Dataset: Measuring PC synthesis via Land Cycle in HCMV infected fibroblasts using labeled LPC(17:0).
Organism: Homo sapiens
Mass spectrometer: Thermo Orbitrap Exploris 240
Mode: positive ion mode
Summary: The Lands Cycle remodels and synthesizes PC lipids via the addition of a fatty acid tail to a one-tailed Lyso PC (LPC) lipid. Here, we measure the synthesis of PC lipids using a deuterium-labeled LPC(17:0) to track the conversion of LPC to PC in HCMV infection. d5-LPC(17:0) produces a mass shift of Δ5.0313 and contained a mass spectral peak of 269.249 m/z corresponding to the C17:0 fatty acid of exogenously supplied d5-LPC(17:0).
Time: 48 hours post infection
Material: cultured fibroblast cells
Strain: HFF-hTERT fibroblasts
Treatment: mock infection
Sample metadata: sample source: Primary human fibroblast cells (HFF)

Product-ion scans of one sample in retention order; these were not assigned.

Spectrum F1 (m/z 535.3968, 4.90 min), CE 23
84.0607 ... 3,
128.0604 ... 3,
168.1350 ... 3,
184.0726 ... 3,
237.7681 ... 3,
250.2716 ... 3,
299.0610 ... 9,
308.9734 ... 3,
335.3328 ... 3,
427.2358 ... 3,
503.1080 ... 4,
535.3965 ... 100

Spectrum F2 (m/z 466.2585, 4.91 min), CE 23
115.9911 ... 79,
128.9637 ... 100,
133.0860 ... 99,
138.9127 ... 91,
215.8631 ... 90,
342.6552 ... 92

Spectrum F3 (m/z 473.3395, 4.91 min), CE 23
76.0313 ... 32,
79.1151 ... 28,
118.9248 ... 30,
212.0984 ... 32,
279.1602 ... 27,
319.8382 ... 30,
332.3208 ... 100

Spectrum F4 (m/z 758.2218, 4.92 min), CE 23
80.9481 ... 6,
126.9365 ... 4,
149.0452 ... 5,
167.0557 ... 12,
184.0736 ... 17,
221.0848 ... 16,
225.0428 ... 16,
239.0955 ... 18,
281.0505 ... 25,
295.1046 ... 8,
299.0616 ... 100,
299.0817 ... 7,
341.0184 ... 7,
355.0698 ... 45,
359.0287 ... 34,
364.7001 ... 5,
415.0366 ... 46,
429.0887 ... 70,
503.1073 ... 53,
519.2384 ... 6,
695.1026 ... 5,
758.2244 ... 12

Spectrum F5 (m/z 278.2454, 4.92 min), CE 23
123.0282 ... 12,
125.8768 ... 12,
278.2444 ... 100

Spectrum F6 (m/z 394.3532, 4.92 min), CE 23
143.8243 ... 91,
361.9509 ... 83,
375.8197 ... 100

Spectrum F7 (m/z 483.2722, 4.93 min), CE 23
88.9062 ... 49,
106.8964 ... 55,
130.9348 ... 52,
233.9142 ... 58,
451.9439 ... 67,
467.3573 ... 100

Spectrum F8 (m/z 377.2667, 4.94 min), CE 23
89.0597 ... 3,
180.8508 ... 1,
195.0767 ... 2,
377.2663 ... 100

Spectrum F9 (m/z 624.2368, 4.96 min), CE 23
93.9710 ... 10,
116.0263 ... 10,
145.0762 ... 11,
184.0734 ... 100,
197.2484 ... 12,
221.0841 ... 13,
263.2781 ... 10,
295.1037 ... 17,
353.9748 ... 10

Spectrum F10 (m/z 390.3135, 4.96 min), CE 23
50.9494 ... 73,
72.0778 ... 85,
119.8766 ... 76,
174.9450 ... 75,
201.1081 ... 76,
229.9193 ... 86,
230.2256 ... 100,
244.2356 ... 93,
250.1766 ... 84,
292.0300 ... 86

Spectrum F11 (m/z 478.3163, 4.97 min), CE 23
141.0344 ... 77,
150.8988 ... 80,
294.0859 ... 100

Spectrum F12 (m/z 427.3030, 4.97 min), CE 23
87.9238 ... 3,
117.0942 ... 4,
144.9060 ... 3,
146.0139 ... 3,
189.1838 ... 3,
324.3262 ... 17,
374.0151 ... 3,
427.3030 ... 100

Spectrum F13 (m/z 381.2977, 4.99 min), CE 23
53.0812 ... 2,
56.9368 ... 2,
66.9706 ... 2,
166.1756 ... 2,
248.1973 ... 2,
381.2975 ... 100

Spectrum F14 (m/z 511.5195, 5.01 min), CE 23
61.9226 ... 26,
75.9121 ... 28,
104.1070 ... 96,
184.0732 ... 100,
185.0774 ... 37,
211.0984 ... 26,
222.1980 ... 32,
411.9449 ... 26,
493.3479 ... 65

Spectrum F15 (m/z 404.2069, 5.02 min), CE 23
51.0822 ... 82,
57.0594 ... 77,
88.9782 ... 100,
305.1437 ... 80

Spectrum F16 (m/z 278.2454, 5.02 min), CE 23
55.7348 ... 60,
59.6807 ... 56,
62.1324 ... 68,
90.6726 ... 70,
112.7029 ... 56,
113.1024 ... 60,
117.4844 ... 62,
121.8314 ... 68,
135.5079 ... 62,
149.0238 ... 100,
166.5621 ... 58,
213.7094 ... 73

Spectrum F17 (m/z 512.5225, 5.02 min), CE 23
114.0269 ... 56,
133.0865 ... 63,
274.3263 ... 54,
327.2012 ... 99,
451.2212 ... 100

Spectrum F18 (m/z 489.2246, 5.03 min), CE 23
57.9495 ... 3,
266.0193 ... 3,
429.7659 ... 3,
473.7971 ... 3,
489.2253 ... 100

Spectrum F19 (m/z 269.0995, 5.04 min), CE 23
72.9216 ... 3,
89.0382 ... 3,
89.0452 ... 3,
202.0656 ... 5,
269.0994 ... 100

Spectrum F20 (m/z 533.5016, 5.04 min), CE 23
189.9973 ... 10,
392.3236 ... 100,
439.7814 ... 12,
505.5795 ... 12

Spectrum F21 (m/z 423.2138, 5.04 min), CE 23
89.0595 ... 5,
118.1254 ... 3,
188.8595 ... 3,
261.7200 ... 3,
348.7590 ... 4,
423.2138 ... 100

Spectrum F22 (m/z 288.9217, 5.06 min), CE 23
56.0728 ... 6,
71.0047 ... 6,
90.9766 ... 10,
149.9932 ... 6,
220.9343 ... 20,
256.2638 ... 100,
257.2673 ... 36

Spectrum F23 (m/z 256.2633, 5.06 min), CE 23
256.2633 ... 100

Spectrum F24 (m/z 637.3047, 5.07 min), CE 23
184.0733 ... 27,
185.0762 ... 3,
202.0656 ... 2,
525.1795 ... 11,
581.2421 ... 100,
582.2420 ... 3,
637.3044 ... 87

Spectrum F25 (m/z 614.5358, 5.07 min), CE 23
65.9126 ... 29,
89.0598 ... 91,
133.0855 ... 74,
150.1552 ... 33,
177.1123 ... 55,
184.0736 ... 100,
290.3634 ... 31,
296.3136 ... 34,
357.0669 ... 43,
359.0672 ... 34,
415.2541 ... 86,
501.9025 ... 34

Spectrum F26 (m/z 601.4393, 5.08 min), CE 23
133.0861 ... 100,
177.1116 ... 63,
184.0738 ... 39,
264.3138 ... 40,
301.7668 ... 44,
438.9791 ... 46,
530.9014 ... 42

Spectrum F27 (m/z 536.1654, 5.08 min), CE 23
56.9179 ... 21,
101.1272 ... 20,
104.1070 ... 67,
120.9941 ... 20,
140.0661 ... 18,
164.0868 ... 18,
184.0729 ... 100,
281.0517 ... 19,
299.0615 ... 75,
359.0302 ... 22,
415.0349 ... 44,
416.1907 ... 19,
430.3377 ... 21,
503.1088 ... 44

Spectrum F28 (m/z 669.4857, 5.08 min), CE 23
168.8339 ... 2,
184.0733 ... 100,
202.0900 ... 2,
271.1422 ... 2,
478.0091 ... 2,
637.4272 ... 3,
669.4855 ... 46

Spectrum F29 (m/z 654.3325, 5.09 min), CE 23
104.0650 ... 13,
184.0735 ... 100,
188.0612 ... 15,
207.0048 ... 13,
342.9069 ... 14

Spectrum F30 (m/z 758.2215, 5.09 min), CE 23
138.9583 ... 5,
149.0450 ... 10,
167.0554 ... 7,
184.0737 ... 12,
199.1750 ... 6,
221.0846 ... 14,
225.0429 ... 9,
239.0951 ... 18,
281.0503 ... 27,
283.2635 ... 9,
295.1025 ... 11,
299.0617 ... 100,
306.3312 ... 4,
313.1133 ... 6,
341.0166 ... 6,
355.0698 ... 45,
359.0283 ... 34,
415.0368 ... 34,
429.0882 ... 62,
469.5410 ... 5,
503.1068 ... 62,
591.0943 ... 5

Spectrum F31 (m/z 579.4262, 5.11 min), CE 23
133.0856 ... 100,
177.1124 ... 25,
184.0737 ... 26,
221.1392 ... 39,
254.7235 ... 19,
444.7491 ... 23,
467.8959 ... 23

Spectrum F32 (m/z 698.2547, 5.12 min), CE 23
184.0727 ... 100,
239.0950 ... 33,
295.1025 ... 34,
320.2635 ... 18,
344.7653 ... 21,
369.1208 ... 40,
515.3710 ... 28,
611.5573 ... 18,
639.3622 ... 71,
666.9828 ... 17

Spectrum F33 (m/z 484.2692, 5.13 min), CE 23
89.0597 ... 20,
133.0860 ... 15,
333.8297 ... 17,
484.2744 ... 100

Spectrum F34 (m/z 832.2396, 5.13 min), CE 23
134.0436 ... 9,
144.0244 ... 8,
184.0735 ... 49,
214.2277 ... 9,
221.0845 ... 21,
239.0951 ... 13,
281.0523 ... 16,
299.0625 ... 42,
300.1383 ... 10,
304.3493 ... 9,
314.0953 ... 9,
355.0699 ... 100,
358.2762 ... 9,
359.0297 ... 14,
415.0359 ... 12,
416.4453 ... 10,
429.0891 ... 16,
475.3987 ... 10

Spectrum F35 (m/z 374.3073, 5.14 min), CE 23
54.9789 ... 85,
58.9387 ... 84,
96.0426 ... 89,
101.9351 ... 84,
194.0855 ... 79,
306.8346 ... 82,
309.8002 ... 100

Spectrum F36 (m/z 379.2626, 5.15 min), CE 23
65.9040 ... 1,
69.9442 ... 1,
73.0816 ... 1,
379.2623 ... 100

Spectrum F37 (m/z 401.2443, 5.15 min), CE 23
59.0508 ... 1,
71.1014 ... 1,
78.9054 ... 1,
101.0129 ... 1,
134.9292 ... 1,
140.8769 ... 1,
145.0472 ... 1,
159.8242 ... 1,
239.2367 ... 1,
401.2445 ... 100

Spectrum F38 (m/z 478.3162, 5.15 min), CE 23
54.0673 ... 87,
138.8321 ... 85,
156.8608 ... 100,
237.1686 ... 88,
293.0083 ... 96

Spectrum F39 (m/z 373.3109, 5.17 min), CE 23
57.0089 ... 92,
86.0526 ... 95,
177.0602 ... 91,
227.1302 ... 93,
267.1671 ... 86,
303.8911 ... 93,
328.6881 ... 93,
363.0466 ... 100

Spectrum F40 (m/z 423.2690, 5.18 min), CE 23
58.6716 ... 2,
88.5277 ... 2,
101.1865 ... 2,
145.6442 ... 2,
146.4087 ... 2,
148.4562 ... 2,
158.4372 ... 2,
252.6669 ... 2,
357.4585 ... 2,
366.5123 ... 2,
423.2702 ... 100

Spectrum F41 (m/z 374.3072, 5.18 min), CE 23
53.9960 ... 31,
88.9782 ... 45,
92.9130 ... 31,
116.0544 ... 32,
128.9651 ... 34,
198.8815 ... 38,
300.8849 ... 31,
301.2111 ... 100

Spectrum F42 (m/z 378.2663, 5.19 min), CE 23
58.0013 ... 3,
60.0648 ... 3,
117.9199 ... 3,
144.0251 ... 3,
220.2478 ... 3,
255.1564 ... 3,
378.2666 ... 100

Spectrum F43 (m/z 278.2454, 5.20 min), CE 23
78.0741 ... 9,
111.9018 ... 8,
113.8458 ... 7,
144.9282 ... 7,
278.2451 ... 100

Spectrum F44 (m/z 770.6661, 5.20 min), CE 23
102.1277 ... 100,
104.0233 ... 5,
136.0949 ... 6,
151.0684 ... 5,
184.0737 ... 11,
268.7663 ... 5,
445.2804 ... 5,
483.0263 ... 5,
625.4996 ... 5

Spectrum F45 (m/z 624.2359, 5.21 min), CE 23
117.0218 ... 44,
184.0735 ... 100,
276.0924 ... 44,
295.1039 ... 37

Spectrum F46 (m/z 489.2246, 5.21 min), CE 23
88.9780 ... 23,
102.8515 ... 4,
164.8541 ... 3,
418.9947 ... 5,
489.2239 ... 100

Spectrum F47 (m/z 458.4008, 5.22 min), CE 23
57.0452 ... 61,
79.9682 ... 67,
88.9783 ... 100,
241.8303 ... 67,
251.1450 ... 64,
281.1779 ... 87,
299.7926 ... 69,
327.7427 ... 85,
332.3087 ... 66,
402.2848 ... 68

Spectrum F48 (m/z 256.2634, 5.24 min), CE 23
256.2633 ... 100

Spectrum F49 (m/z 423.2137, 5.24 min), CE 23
107.0245 ... 3,
142.8662 ... 3,
214.9774 ... 3,
351.9408 ... 3,
423.2140 ... 100

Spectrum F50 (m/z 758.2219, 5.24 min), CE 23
80.9480 ... 14,
164.9440 ... 10,
184.0732 ... 100,
202.0657 ... 17,
238.8418 ... 10,
244.1311 ... 11,
281.0518 ... 20,
282.0513 ... 18,
299.0626 ... 30,
300.0625 ... 25,
301.0597 ... 31,
302.0575 ... 11,
356.0715 ... 16,
384.3113 ... 12,
418.0351 ... 17,
430.0876 ... 17,
431.0894 ... 13,
432.0872 ... 13,
460.7516 ... 13,
504.1067 ... 12,
537.6117 ... 11

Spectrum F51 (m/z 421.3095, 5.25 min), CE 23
124.9645 ... 5,
168.8398 ... 5,
269.1342 ... 5,
344.0032 ... 6,
370.9815 ... 6,
421.3102 ... 100
